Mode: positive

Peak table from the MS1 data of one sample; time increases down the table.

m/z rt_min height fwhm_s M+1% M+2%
888.784 2.67 1.0e4 2 95 -
676.326 2.67 7.3e3 2 110 -
667.091 2.68 5.1e4 3 44 -
666.844 2.68 3.8e4 2 113 -
699.354 2.68 3.5e4 2 - -
699.102 2.68 2.3e4 2 110 -
676.583 2.68 1.0e4 2 - -
699.855 2.68 1.4e4 2 - -
272.186 2.69 1.8e4 2 - -
617.361 2.69 6.5e4 2 26 4
328.159 2.69 1.4e4 1 33 -
147.091 2.69 1.3e4 4 12 -
215.125 2.69 9.3e3 3 - -
219.108 2.69 7.5e3 2 - -
777.633 2.70 2.9e4 2 130 -
787.368 2.70 7.9e3 3 51 -
541.283 2.70 7.6e3 2 55 -
777.881 2.71 4.4e4 2 52 -
758.974 2.71 4.3e4 2 4 -
758.770 2.71 3.6e4 2 13 -
759.171 2.71 3.2e4 2 - -
759.373 2.71 2.0e4 2 - -
948.460 2.71 2.0e4 2 12 -
948.215 2.71 1.7e4 2 83 -
759.572 2.71 1.1e4 2 - -
766.563 2.71 1.0e4 2 - -
948.959 2.71 9.9e3 2 - -
766.361 2.71 8.0e3 2 - -
766.766 2.71 7.0e3 2 - -
749.119 2.72 1.7e4 2 133 -
749.375 2.72 2.7e4 2 46 -
184.002 2.73 1.3e4 121 - -
491.931 2.74 8.9e3 2 85 -
478.488 2.74 3.4e4 2 - -
478.236 2.74 3.3e4 2 57 -
637.312 2.74 1.6e4 2 85 -
478.991 2.74 7.9e3 2 - -
371.133 2.75 1.2e4 2 37 -
415.253 2.75 5.1e4 2 17 -
478.241 2.75 2.8e4 3 66 -
538.783 2.75 2.7e4 2 - -
538.532 2.75 2.2e4 2 79 -
453.208 2.75 1.5e4 2 17 -
539.285 2.75 8.2e3 2 - -
431.229 2.75 7.0e3 2 - -
431.029 2.75 6.6e3 2 - -
599.390 2.76 2.6e4 2 28 6
300.199 2.76 1.1e4 3 41 -
343.130 2.77 9.0e3 2 - -
248.223 2.78 2.0e4 2 - -
255.945 2.80 1.3e4 40 - -
609.294 2.80 7.3e3 2 37 -
97.992 2.81 4.3e4 119 - -
497.233 2.83 1.5e4 2 18 -
459.280 2.84 3.5e4 2 18 -
476.528 2.84 7.6e3 1 - -
431.997 2.84 9.2e3 2 21 -
307.483 2.85 2.1e4 3 23 -
257.164 2.85 9.4e3 3 - -
156.041 2.85 8.4e3 175 - -
433.942 2.86 2.0e4 2 52 -
594.614 2.87 2.8e4 2 92 -
434.194 2.87 1.8e4 2 - -
847.896 2.87 1.2e4 2 87 -
578.253 2.87 1.4e4 2 99 -
516.313 2.89 1.1e4 2 - -
239.966 2.89 7.2e3 20 20 -
503.306 2.91 2.9e4 2 19 -
123.040 2.91 1.3e4 122 - -
541.260 2.91 1.5e4 2 25 -
304.212 2.93 1.8e4 2 - -
506.758 2.94 1.2e4 2 32 -
506.508 2.94 1.1e4 2 72 -
400.241 2.95 7.2e3 2 68 -
547.330 2.97 2.3e4 2 24 -
585.287 2.97 1.2e4 2 - -
564.601 2.97 8.9e3 1 - -
293.144 2.97 8.3e3 2 - -
459.480 2.99 1.3e4 2 - -
459.231 2.99 1.2e4 2 64 -
183.184 3.00 8.1e3 2 - -
134.097 3.00 7.7e3 1 - -
219.150 3.01 7.5e3 2 - -
331.094 3.01 8.4e4 2 14 -
298.046 3.02 5.8e4 2 - -
198.940 3.02 1.6e4 1 - -
318.879 3.02 1.2e4 2 - -
151.035 3.02 8.8e3 63 - -
280.097 3.02 7.0e3 1 - -
167.012 3.02 1.7e4 114 - -
783.363 3.02 8.2e3 2 - -
620.824 3.02 7.6e3 2 65 -
783.854 3.03 1.8e4 2 74 -
535.559 3.03 8.0e3 3 78 -
591.354 3.03 1.7e4 2 25 -
307.173 3.03 9.3e3 2 36 -
296.183 3.03 7.4e3 2 31 -
608.637 3.03 7.0e3 2 - -
315.155 3.04 1.1e4 2 32 -
629.311 3.04 1.1e4 2 25 14
140.998 3.05 6.8e3 4 - -
258.215 3.07 8.7e4 2 33 -
515.419 3.07 4.6e4 2 29 5
615.333 3.07 7.5e3 2 38 -
327.144 3.07 7.0e3 2 - -
272.936 3.08 7.5e3 3 - -
112.978 3.09 1.4e4 117 - -
657.365 3.09 1.2e5 2 22 4
318.195 3.09 2.3e4 2 33 -
329.187 3.09 2.1e4 2 30 -
337.169 3.09 1.8e4 2 25 -
326.708 3.09 1.7e4 2 30 -
635.383 3.09 1.3e4 2 30 -
673.340 3.09 1.1e4 2 - -
340.177 3.09 7.9e3 2 - -
239.966 3.10 7.7e3 24 - -
243.206 3.12 1.6e4 2 12 -
451.217 3.12 7.8e3 2 - -
470.761 3.12 9.9e3 2 61 -
255.945 3.13 1.2e4 2 - -
921.558 3.13 1.1e4 2 8 -
921.841 3.13 1.0e4 3 - -
921.985 3.13 8.0e3 3 - -
340.211 3.14 3.2e4 2 36 -
921.698 3.14 1.2e4 3 - -
921.414 3.14 8.1e3 3 31 -
701.392 3.14 8.9e4 2 24 5
348.722 3.14 4.0e4 2 31 -
351.198 3.14 2.8e4 2 32 -
273.166 3.14 1.5e4 4 - -
357.237 3.14 1.1e4 2 - -
362.191 3.14 1.1e4 2 35 -
359.711 3.14 1.0e4 2 35 -
717.364 3.14 8.2e3 2 33 -
359.185 3.15 1.7e4 2 - -
239.088 3.16 3.4e4 3 9 -
217.107 3.16 8.3e3 3 - -
358.713 3.17 1.1e4 2 - -
241.105 3.19 5.4e4 2 11 -
745.419 3.19 7.1e4 2 28 7
370.736 3.19 6.4e4 2 34 -
362.223 3.19 3.4e4 2 31 -
373.213 3.19 3.1e4 2 35 -
379.251 3.19 3.0e4 2 34 -
381.195 3.19 2.4e4 2 - -
381.726 3.19 2.2e4 2 37 -
384.202 3.19 1.2e4 2 35 -
272.933 3.19 8.5e3 25 - -
761.392 3.19 7.0e3 2 47 21
229.139 3.20 1.0e4 3 - -
196.171 3.21 8.4e4 215 - -
430.242 3.21 2.3e4 2 20 -
392.750 3.23 8.1e4 2 32 -
401.263 3.23 6.5e4 2 33 -
789.443 3.23 6.5e4 2 29 8
403.738 3.23 3.9e4 2 34 -
395.225 3.23 2.9e4 2 40 -
403.210 3.23 2.9e4 2 - -
384.235 3.23 2.7e4 2 38 -
406.216 3.23 1.7e4 2 34 -
805.419 3.24 7.0e3 2 - -
232.169 3.25 7.4e3 2 - -
255.945 3.26 1.3e4 8 - -
347.088 3.26 8.5e4 2 15 -
259.203 3.26 2.2e4 2 15 -
203.063 3.27 1.0e4 4 13 -
423.276 3.27 1.2e5 2 35 -
414.764 3.27 9.2e4 2 36 -
833.470 3.27 6.0e4 2 31 7
425.751 3.27 5.8e4 2 40 -
406.249 3.27 2.9e4 2 - -
425.223 3.27 2.9e4 2 - -
428.231 3.27 1.7e4 2 42 -
417.240 3.28 2.6e4 3 40 -
197.172 3.28 1.0e4 213 - -
142.976 3.29 3.0e4 97 - -
504.338 3.29 1.2e4 2 23 -
256.168 3.29 8.0e3 2 - -
299.108 3.30 2.7e4 2 - -
406.654 3.31 2.1e4 2 39 -
255.942 3.31 1.2e4 14 - -
872.542 3.31 1.0e5 2 36 9
436.774 3.31 8.6e4 2 37 -
447.764 3.31 7.9e4 2 40 -
877.496 3.31 5.0e4 2 32 -
447.235 3.31 2.9e4 2 - -
428.262 3.31 2.3e4 2 40 -
439.254 3.31 2.2e4 2 48 -
450.243 3.31 1.9e4 2 47 -
285.131 3.32 2.7e4 2 - -
830.596 3.32 1.2e4 3 - -
830.759 3.32 7.2e3 3 - -
185.114 3.33 3.5e4 2 - -
705.144 3.33 2.0e4 3 - -
705.309 3.33 1.8e4 3 - -
769.159 3.33 2.7e4 1 - -
846.068 3.33 1.6e4 4 - -
769.523 3.33 1.1e4 4 - -
712.153 3.33 9.0e3 3 - -
939.738 3.33 7.8e3 2 - -
846.373 3.33 7.7e3 3 - -
906.100 3.33 7.4e3 3 - -
247.083 3.33 7.3e3 2 - -
651.134 3.33 7.1e3 4 - -
845.968 3.34 1.5e4 3 - -
846.170 3.34 1.4e4 3 - -
766.857 3.34 9.8e3 3 - -
650.977 3.34 9.5e3 2 - -
255.945 3.34 1.1e4 3 - -
705.475 3.34 8.5e3 3 - -
469.778 3.35 9.9e4 2 41 -
916.566 3.35 9.0e4 2 34 8
458.787 3.35 8.2e4 2 40 -
921.521 3.35 4.3e4 2 38 11
469.249 3.35 2.7e4 2 - -
472.258 3.35 2.2e4 2 43 -
477.765 3.35 6.9e3 2 39 -
450.275 3.35 2.1e4 2 41 -
240.150 3.35 1.9e4 2 - -
461.267 3.35 1.7e4 2 44 -
548.365 3.35 1.2e4 2 23 -
939.956 3.36 2.0e4 4 - -
940.068 3.37 2.2e4 4 - -
940.179 3.37 1.5e4 5 - -
998.940 3.37 1.4e4 2 - -
998.755 3.38 2.0e4 3 - -
998.565 3.38 1.8e4 3 - -
940.293 3.38 1.0e4 5 - -
999.066 3.38 8.2e3 2 - -
491.794 3.38 1.1e5 2 47 -
480.804 3.38 7.7e4 2 40 -
960.593 3.38 7.4e4 2 37 11
965.548 3.38 3.9e4 2 41 9
491.261 3.38 2.5e4 2 - -
494.272 3.38 2.3e4 2 47 -
472.287 3.38 2.1e4 2 - -
483.278 3.38 1.5e4 2 49 -
887.892 3.38 1.1e4 3 - -
489.543 3.38 9.6e3 1 - -
499.779 3.38 7.9e3 2 49 -
998.878 3.39 1.6e4 2 - -
888.001 3.39 7.4e3 4 - -
830.354 3.39 6.4e4 3 - -
830.460 3.39 6.3e4 3 - -
754.963 3.39 5.6e4 3 - -
922.619 3.39 5.4e4 3 - -
922.507 3.39 5.1e4 3 - -
830.564 3.39 5.0e4 3 - -
755.146 3.39 4.3e4 3 - -
922.395 3.39 3.8e4 3 99 -
692.139 3.39 2.4e4 4 - -
755.330 3.39 2.1e4 4 - -
922.954 3.39 1.9e4 3 - -
926.726 3.39 8.9e3 4 - -
755.511 3.39 8.0e3 3 - -
834.356 3.39 6.9e3 3 - -
923.179 3.39 6.7e3 4 - -
830.660 3.40 3.9e4 3 - -
922.842 3.40 3.0e4 4 - -
692.216 3.40 2.1e4 3 - -
830.860 3.40 1.8e4 4 - -
692.387 3.40 1.4e4 3 - -
834.259 3.40 9.0e3 4 - -
279.092 3.40 8.7e3 78 - -
926.834 3.40 7.7e3 3 - -
592.389 3.41 1.1e4 2 29 -
502.815 3.42 7.5e4 2 47 -
516.284 3.42 2.8e4 2 45 -
513.274 3.42 2.3e4 2 - -
494.303 3.42 2.1e4 2 50 -
505.291 3.42 1.4e4 2 49 -
511.561 3.42 1.1e4 2 - -
521.792 3.42 9.2e3 2 47 -
991.503 3.42 7.6e3 5 - -
544.791 3.42 7.5e3 2 - -
524.268 3.42 7.3e3 2 44 -
764.702 3.42 7.4e3 3 - -
695.276 3.42 7.2e3 3 - -
203.063 3.43 1.3e4 2 13 -
524.827 3.45 7.2e4 2 39 -
525.329 3.45 3.3e4 2 - -
535.286 3.45 2.3e4 2 - -
516.316 3.45 2.1e4 1 55 -
533.578 3.45 1.6e4 1 - -
527.305 3.45 1.4e4 2 54 -
543.806 3.45 9.9e3 2 50 -
546.280 3.45 7.6e3 2 - -
566.802 3.45 7.4e3 2 55 -
636.416 3.45 9.9e3 2 - -
272.933 3.46 7.9e3 7 - -
538.327 3.47 2.1e4 1 55 -
565.818 3.47 1.1e4 2 51 -
547.842 3.47 1.0e4 3 - -
379.196 3.47 7.3e3 2 - -
371.868 3.47 6.7e3 2 - -
546.841 3.48 7.1e4 2 47 -
560.310 3.48 3.1e4 2 17 -
557.303 3.48 1.9e4 2 - -
555.595 3.48 1.6e4 2 - -
549.318 3.48 1.2e4 2 59 -
588.819 3.48 7.7e3 2 - -
568.296 3.48 7.4e3 2 52 -
304.248 3.48 9.0e3 3 - -
229.139 3.48 7.8e3 3 - -
680.438 3.49 7.7e3 2 45 -
386.545 3.50 8.7e3 2 - -
392.220 3.50 7.7e3 2 - -
568.854 3.50 6.2e4 2 50 -
582.323 3.50 3.2e4 1 46 -
579.314 3.50 1.7e4 2 - -
577.614 3.50 1.7e4 2 - -
393.874 3.50 1.3e4 2 53 -
587.830 3.50 1.2e4 2 - -
571.331 3.50 1.1e4 2 54 -
331.210 3.50 9.7e3 4 - -
386.894 3.50 8.8e3 1 54 -
318.876 3.52 9.9e3 2 - -
255.942 3.52 1.3e4 6 - -
81.520 3.52 1.2e4 94 - -
590.868 3.53 5.9e4 2 54 -
604.336 3.53 2.8e4 2 51 -
599.629 3.53 1.7e4 1 - -
399.923 3.53 1.5e4 2 79 -
601.326 3.53 1.2e4 2 - -
394.248 3.53 1.2e4 2 58 -
609.846 3.53 1.1e4 2 60 -
401.221 3.53 9.8e3 2 - -
593.346 3.53 9.2e3 2 - -
518.352 3.53 8.3e3 2 - -
405.599 3.53 8.1e3 2 - -
401.571 3.53 1.9e4 2 53 -
408.546 3.53 1.5e4 2 - -
690.053 3.53 6.8e3 4 - -
406.899 3.54 1.3e4 2 - -
171.148 3.54 1.0e5 2 8 -
193.130 3.54 9.1e3 2 - -
408.922 3.55 1.6e4 2 79 -
612.880 3.55 5.0e4 2 55 -
414.598 3.55 3.8e4 2 55 -
416.250 3.55 3.2e4 2 59 -
421.922 3.55 2.9e4 2 55 -
626.346 3.55 2.7e4 2 - -
420.274 3.55 2.3e4 2 57 -
421.572 3.55 2.2e4 2 - -
604.364 3.55 1.8e4 1 55 -
423.226 3.55 1.7e4 2 - -
423.573 3.55 1.4e4 1 55 -
621.649 3.55 1.4e4 2 - -
623.340 3.55 1.0e4 2 - -
615.357 3.55 8.9e3 2 54 -
410.575 3.55 8.8e3 2 47 -
634.333 3.55 7.0e3 1 - -
767.349 3.55 6.9e3 3 39 -
415.895 3.56 9.5e3 2 - -
631.853 3.56 1.1e4 2 - -
562.379 3.57 8.5e3 2 30 -
429.275 3.58 5.4e4 2 61 -
436.598 3.58 4.9e4 2 58 -
434.949 3.58 4.7e4 2 61 -
634.895 3.58 3.9e4 2 67 -
430.924 3.58 3.7e4 2 58 -
436.248 3.58 2.7e4 2 - -
648.362 3.58 2.5e4 1 63 -
423.597 3.58 2.4e4 2 66 -
438.247 3.58 2.1e4 1 - -
437.899 3.58 1.9e4 2 - -
430.572 3.58 1.2e4 2 - -
643.666 3.58 1.2e4 1 - -
653.871 3.58 1.1e4 2 57 -
432.578 3.58 8.4e3 1 62 -
425.248 3.58 8.0e3 2 69 -
645.351 3.58 7.5e3 2 - -
272.936 3.59 7.8e3 3 - -
667.897 3.60 1.2e5 2 56 -
449.627 3.60 8.7e4 2 57 -
451.276 3.60 7.8e4 2 57 -
443.951 3.60 6.8e4 2 64 -
445.601 3.60 4.2e4 2 65 -
656.904 3.60 3.5e4 2 58 -
450.922 3.60 3.0e4 2 - -
438.271 3.60 2.8e4 2 67 -
670.372 3.60 2.4e4 2 59 -
452.574 3.60 2.0e4 2 - -
675.882 3.60 1.1e4 2 59 -
665.681 3.60 9.7e3 1 - -
445.248 3.60 9.7e3 2 - -
471.933 3.60 9.2e3 2 65 -
233.077 3.62 1.2e5 2 10 -
606.404 3.62 8.2e3 2 - -
464.300 3.62 1.2e5 2 67 -
689.911 3.62 1.1e5 2 62 -
465.948 3.62 1.0e5 2 60 -
458.627 3.62 7.9e4 2 67 -
460.276 3.62 4.1e4 2 68 -
467.601 3.62 3.4e4 1 58 -
465.599 3.62 3.1e4 2 - -
678.918 3.62 3.0e4 2 71 -
692.388 3.62 2.4e4 2 62 -
453.278 3.62 2.0e4 2 44 -
467.251 3.62 1.8e4 2 - -
